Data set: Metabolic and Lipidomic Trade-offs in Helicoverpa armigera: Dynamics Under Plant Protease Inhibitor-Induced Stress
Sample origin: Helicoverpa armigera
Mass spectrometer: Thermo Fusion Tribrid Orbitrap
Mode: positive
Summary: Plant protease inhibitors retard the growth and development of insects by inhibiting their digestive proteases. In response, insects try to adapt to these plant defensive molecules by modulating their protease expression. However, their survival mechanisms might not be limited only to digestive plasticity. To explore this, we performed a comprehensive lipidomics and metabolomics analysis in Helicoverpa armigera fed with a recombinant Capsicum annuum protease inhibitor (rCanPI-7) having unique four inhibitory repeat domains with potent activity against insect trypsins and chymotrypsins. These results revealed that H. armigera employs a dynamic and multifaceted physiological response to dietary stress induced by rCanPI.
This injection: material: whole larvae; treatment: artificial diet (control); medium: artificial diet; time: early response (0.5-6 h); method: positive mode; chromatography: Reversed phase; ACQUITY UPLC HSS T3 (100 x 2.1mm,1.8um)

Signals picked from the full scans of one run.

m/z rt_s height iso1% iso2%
654.297 178 1.7e5 25 -
497.321 178 1.7e5 - -
765.988 178 1.4e5 42 -
576.281 178 9.9e4 - -
1017.590 178 9.8e4 - -
777.989 178 8.6e4 54 -
781.643 178 8.4e4 62 -
580.293 178 7.9e4 37 -
648.280 178 6.4e4 - -
716.267 178 5.3e4 - -
463.342 178 4.3e4 - -
1034.652 178 4.2e4 - -
1081.642 178 4.1e4 - -
784.255 178 4.1e4 - -
349.319 178 4.0e4 - -
482.405 178 3.8e4 - -
586.309 180 7.0e5 35 5
496.323 180 5.6e5 29 -
303.217 180 3.2e5 24 -
478.329 180 2.8e5 - -
325.198 180 2.0e5 10 -
327.337 180 1.5e5 28 -
476.275 180 8.0e4 - -
511.327 180 8.0e4 - -
458.348 180 7.9e4 - -
496.386 180 7.8e4 - -
602.284 180 4.9e4 - -
518.345 180 4.9e4 - -
790.272 180 4.7e4 - -
603.300 180 4.7e4 - -
851.685 182 1.4e5 57 -
1018.598 182 1.3e5 - -
342.264 182 9.1e4 - -
378.334 182 8.5e4 27 -
298.347 182 7.4e4 - -
489.816 182 5.1e4 - -
441.330 182 4.7e4 69 -
356.342 183 9.8e4 - -
372.347 183 8.5e4 31 -
539.241 183 8.1e4 55 -
356.336 183 5.5e4 - -
414.322 183 5.2e4 - -
790.589 183 4.7e4 - -
459.248 183 4.5e4 - -
820.600 183 4.3e4 72 -
348.222 183 4.1e4 - -
523.267 185 2.5e5 - -
399.358 185 5.9e4 - -
1002.606 185 5.6e4 57 -
370.295 185 5.3e4 - -
351.251 187 1.3e5 24 -
288.922 187 1.1e5 - -
402.357 187 6.9e4 - -
501.286 187 6.7e4 - -
309.203 187 5.8e4 - -
390.358 187 4.6e4 - -
399.272 189 2.7e5 - -
429.270 189 2.4e5 26 -
427.201 189 1.1e5 - -
331.224 189 1.0e5 - -
529.327 189 9.6e4 - -
776.573 189 8.0e4 - -
497.257 189 6.9e4 - -
570.458 189 6.3e4 - -
645.498 189 5.5e4 - -
386.363 189 4.9e4 - -
1157.130 189 4.2e4 - -
507.272 191 1.0e6 34 -
407.288 191 1.0e6 25 -
523.246 191 4.1e5 32 9
530.348 191 1.4e5 35 -
342.373 192 7.3e5 19 -
405.219 192 2.8e5 23 -
373.193 192 2.8e5 - -
1044.615 192 1.3e5 - -
621.333 192 8.0e4 - -
359.279 192 7.1e4 - -
423.262 192 6.6e4 - -
840.573 194 5.6e5 48 -
328.321 194 5.4e5 - -
928.636 194 3.5e5 46 -
544.839 194 3.2e5 - -
877.701 194 3.0e5 - -
606.309 194 3.0e5 30 -
1063.672 194 3.0e5 26 -
680.313 194 2.7e5 35 -
1052.677 194 2.6e5 - -
846.550 194 2.4e5 54 -
920.619 194 2.3e5 - -
999.641 194 2.1e5 - -
748.300 194 1.7e5 - -
688.521 194 1.5e5 - -
437.266 194 1.5e5 - -
479.332 194 1.2e5 - -
602.297 194 1.1e5 - -
353.196 194 1.1e5 - -
445.288 194 1.0e5 - -
326.342 194 1.0e5 - -
851.685 194 9.3e4 - -
1039.670 196 8.5e5 59 -
1133.673 196 4.9e5 59 -
792.004 196 4.0e5 78 -
839.006 196 3.6e5 92 -
522.313 196 3.0e5 - -
1081.659 196 2.8e5 48 -
544.362 196 1.9e5 - -
834.493 196 1.7e5 - -
1100.682 196 1.6e5 - -
674.296 196 1.4e5 - -
1053.179 196 1.3e5 92 -
872.998 196 1.3e5 131 -
1021.622 196 1.3e5 81 -
419.256 196 1.3e5 - -
557.444 196 1.2e5 - -
835.996 196 1.2e5 - -
322.295 196 6.8e4 - -
504.345 198 9.2e5 29 -
523.335 198 8.0e5 - -
1066.188 198 6.5e5 - -
1055.653 198 5.6e5 111 -
830.555 198 4.5e5 52 24
1044.662 198 3.9e5 155 -
1054.691 198 3.6e5 103 -
783.989 198 2.5e5 76 -
1043.147 198 2.3e5 - -
518.834 198 2.2e5 - -
525.914 198 2.1e5 - -
1053.146 198 2.0e5 - -
828.511 198 1.4e5 70 -
667.514 198 1.3e5 - -
1123.643 198 1.2e5 - -
1157.631 198 1.1e5 - -
802.003 198 1.1e5 - -
742.284 198 7.1e4 - -
959.611 200 7.9e5 52 17
312.326 200 4.6e5 21 -
975.642 200 4.6e5 49 -
344.316 200 4.1e5 25 -
828.539 200 2.8e5 84 -
1024.141 200 2.7e5 - -
644.495 200 2.4e5 - -
795.482 200 2.4e5 - -
541.328 200 2.3e5 - -
346.332 200 2.1e5 27 -
878.704 200 2.0e5 - -
1031.655 200 1.8e5 82 -
829.475 200 1.6e5 - -
998.627 200 1.5e5 - -
997.623 200 1.4e5 - -
677.462 200 1.4e5 - -
1042.155 200 1.4e5 - -
1089.647 200 1.4e5 180 -
566.394 200 1.4e5 - -
1000.644 200 9.1e4 - -
1053.648 200 8.9e4 - -
522.386 201 6.3e5 - -
480.329 201 2.4e5 - -
1034.629 201 2.1e5 101 -
353.353 201 1.9e5 - -
480.325 201 1.6e5 - -
522.306 201 1.6e5 - -
544.358 201 1.1e5 - -
1045.622 203 8.0e5 63 20
981.592 203 1.7e5 62 -
852.537 203 1.1e5 - -
1080.116 203 8.6e4 - -
293.248 205 4.1e5 22 -
794.979 205 2.3e5 - -
1046.123 205 1.7e5 - -
358.332 205 1.6e5 22 -
844.604 205 1.2e5 60 -
398.233 205 7.1e4 - -
476.276 205 5.7e4 - -
299.258 205 4.4e4 - -
524.272 207 3.9e5 - -
468.390 207 2.6e5 - -
600.469 207 2.1e5 43 -
660.248 207 8.2e4 - -
1003.576 207 6.4e4 64 -
504.298 207 5.5e4 - -
337.274 207 5.2e4 - -
843.592 207 5.1e4 - -
868.532 207 4.6e4 - -
628.299 207 4.6e4 - -
870.620 209 1.0e5 50 -
850.522 209 8.4e4 - -
586.243 209 8.3e4 - -
656.474 209 6.8e4 - -
586.311 209 6.6e4 - -
670.284 209 5.4e4 - -
853.540 209 4.7e4 - -
448.339 209 4.3e4 - -
444.369 210 5.9e5 38 -
344.352 210 2.1e5 30 -
388.342 210 6.2e4 - -
593.263 210 4.8e4 - -
333.240 210 4.2e4 - -
954.653 212 1.3e5 59 -
354.300 212 1.1e5 38 -
353.280 212 7.5e4 - -
348.202 212 4.2e4 - -
629.316 212 3.8e4 - -
512.416 214 2.9e5 - -
455.286 214 2.5e5 34 -
556.442 214 2.5e5 - -
1002.606 214 1.5e5 46 -
786.981 214 1.4e5 - -
202.078 214 1.1e5 - -
523.274 214 1.1e5 - -
449.278 214 8.2e4 - -
506.328 214 7.7e4 - -
890.624 214 7.2e4 - -
1037.624 214 6.7e4 - -
522.290 214 5.3e4 - -
259.206 214 4.9e4 - -
810.271 214 4.8e4 - -
591.261 214 4.7e4 - -
525.302 214 4.5e4 - -
859.532 214 3.9e4 - -
964.592 216 1.5e5 41 -
826.524 216 9.3e4 - -
786.479 216 8.2e4 - -
917.587 216 8.0e4 74 -
394.296 216 5.5e4 - -
286.274 216 4.4e4 - -
424.363 218 2.0e5 35 -
462.298 218 1.7e5 - -
347.198 218 1.6e5 - -
815.508 218 1.5e5 48 23
522.319 218 1.3e5 - -
291.232 218 1.3e5 25 -
1047.153 218 1.2e5 100 -
1044.594 218 1.1e5 45 -
380.337 218 1.1e5 - -
910.641 218 1.1e5 64 -
584.396 218 7.5e4 - -
981.626 218 7.1e4 - -
533.358 218 6.7e4 - -
334.303 218 5.0e4 - -
1016.620 218 4.7e4 - -
912.606 218 4.7e4 - -
318.300 218 4.6e4 - -
449.269 218 4.3e4 - -
814.553 218 4.1e4 - -
991.555 219 9.8e5 69 25
1007.529 219 6.2e5 81 29
516.333 219 5.9e5 36 8
351.180 219 5.7e5 25 -
640.396 219 5.2e5 - -
986.600 219 4.2e5 62 21
467.279 219 3.8e5 31 -
400.379 219 3.5e5 25 -
342.373 219 2.4e5 - -
573.391 219 2.2e5 38 -
592.261 219 1.8e5 - -
525.276 219 1.3e5 - -
333.170 219 1.1e5 - -
1029.123 219 1.0e5 - -
703.477 219 1.0e5 - -
1096.608 219 8.6e4 78 -
511.829 219 7.9e4 - -
469.394 219 7.9e4 - -
335.185 219 7.4e4 - -
1054.636 219 7.4e4 - -
319.190 219 7.1e4 - -
577.869 219 6.1e4 - -
528.333 219 5.7e4 - -
642.402 219 5.5e4 - -
796.610 219 5.4e4 - -
608.357 219 5.0e4 - -
728.235 219 4.6e4 - -
816.288 219 4.5e4 - -
285.242 219 4.4e4 - -
326.305 219 4.3e4 - -
354.337 221 3.3e5 21 -
570.353 221 2.5e5 28 16
456.405 221 1.6e5 33 -
543.343 221 1.4e5 - -
485.308 221 1.0e5 - -
485.263 221 7.1e4 - -
311.295 221 6.0e4 - -
606.365 221 5.3e4 - -
558.343 221 5.3e4 - -
251.047 221 4.9e4 - -
980.623 223 1.1e5 - -
809.519 223 1.1e5 42 -
502.335 223 9.6e4 - -
507.294 223 7.6e4 - -
575.260 223 6.6e4 - -
613.385 223 5.4e4 - -
507.243 223 4.1e4 - -
641.400 225 2.2e5 - -
507.290 225 5.3e4 - -
385.154 225 4.5e4 - -
770.527 225 4.3e4 - -
330.300 226 1.5e5 30 -
372.347 226 7.9e4 - -
704.480 226 4.5e4 - -
860.602 226 4.4e4 - -
324.290 228 9.8e5 20 -
532.338 228 2.3e5 - -
842.589 228 1.6e5 49 -
831.559 228 1.5e5 - -
690.458 228 1.4e5 39 -
695.414 228 1.2e5 42 -
506.421 228 5.6e4 - -
299.258 228 4.6e4 - -
539.371 228 4.1e4 - -
711.409 228 3.8e4 - -
711.389 228 3.7e4 - -
346.272 230 2.1e5 19 -
452.374 232 9.8e4 35 -
343.222 232 8.6e4 25 -
363.311 232 8.4e4 - -
411.209 232 4.5e4 - -
583.325 232 4.3e4 - -
432.405 234 6.2e4 - -
480.337 237 7.8e5 35 6
674.440 239 6.3e4 - -
658.511 241 1.8e5 42 -
368.389 241 9.3e4 26 -
991.555 242 6.8e5 67 23
414.358 242 3.9e5 26 4
1008.533 242 2.0e5 41 -
541.335 242 8.1e4 - -
536.380 242 7.5e4 31 -
275.258 242 6.4e4 - -
370.405 242 4.1e4 - -
526.410 244 4.5e5 32 -
554.405 244 4.1e4 - -
642.480 244 4.0e4 47 -
376.319 246 4.0e5 21 -
336.326 246 3.2e5 23 -
614.484 246 2.7e5 37 8
860.602 246 9.8e4 48 18
392.293 246 5.6e4 - -
507.255 246 5.5e4 - -
485.274 246 4.4e4 - -
398.374 248 5.3e4 26 -
598.453 248 4.0e4 - -
472.275 250 9.4e4 38 -
570.458 251 3.6e5 34 7
392.314 253 6.7e4 27 -
578.479 253 6.3e4 35 -
526.432 255 4.3e5 28 4
536.371 255 1.0e5 29 -
446.421 255 6.0e4 - -
554.426 255 5.1e4 39 -
468.309 255 5.0e4 26 -
374.303 257 3.8e5 23 -
461.288 257 1.1e5 25 -
505.257 257 6.1e4 37 -
383.316 257 4.7e4 - -
295.263 257 4.6e4 - -
352.321 259 6.8e5 24 -
510.400 259 5.0e4 - -
263.237 260 1.7e5 - -
424.376 260 1.4e5 28 -
696.506 260 1.2e5 39 -
337.274 260 1.2e5 27 -
464.314 260 4.7e4 - -
482.406 262 4.9e5 25 5
393.240 262 2.2e5 24 10
355.285 262 1.6e5 25 -
439.237 262 1.4e5 24 -
507.225 262 1.4e5 21 -
731.544 262 6.7e4 - -
575.212 262 5.9e4 - -
323.258 262 3.8e4 - -
358.381 264 1.9e5 - -
466.374 264 6.9e4 - -
705.493 264 5.9e4 40 -
702.464 264 5.9e4 - -
417.262 264 3.9e4 - -
380.350 266 3.4e5 28 -
732.548 266 9.0e4 - -
359.357 266 7.1e4 - -
864.633 266 6.6e4 43 -
298.274 266 4.9e4 - -
483.345 266 4.6e4 - -
438.379 268 4.2e5 23 10
408.293 268 2.3e5 27 -
344.316 268 9.8e4 25 -
366.298 268 8.3e4 - -
414.394 268 6.0e4 - -
498.416 270 1.2e5 37 -
623.350 270 9.3e4 31 -
430.275 270 3.9e4 - -
309.204 271 9.9e4 - -
422.348 271 4.1e4 - -
861.550 273 2.1e5 52 20
394.353 273 2.0e5 25 -
377.327 273 1.1e5 22 -
358.383 273 5.5e4 - -
751.440 275 2.0e5 46 11
767.414 275 4.9e4 53 -
372.311 275 4.7e4 - -
746.485 277 1.8e5 57 13
423.362 279 5.3e4 - -
445.254 279 4.0e4 - -
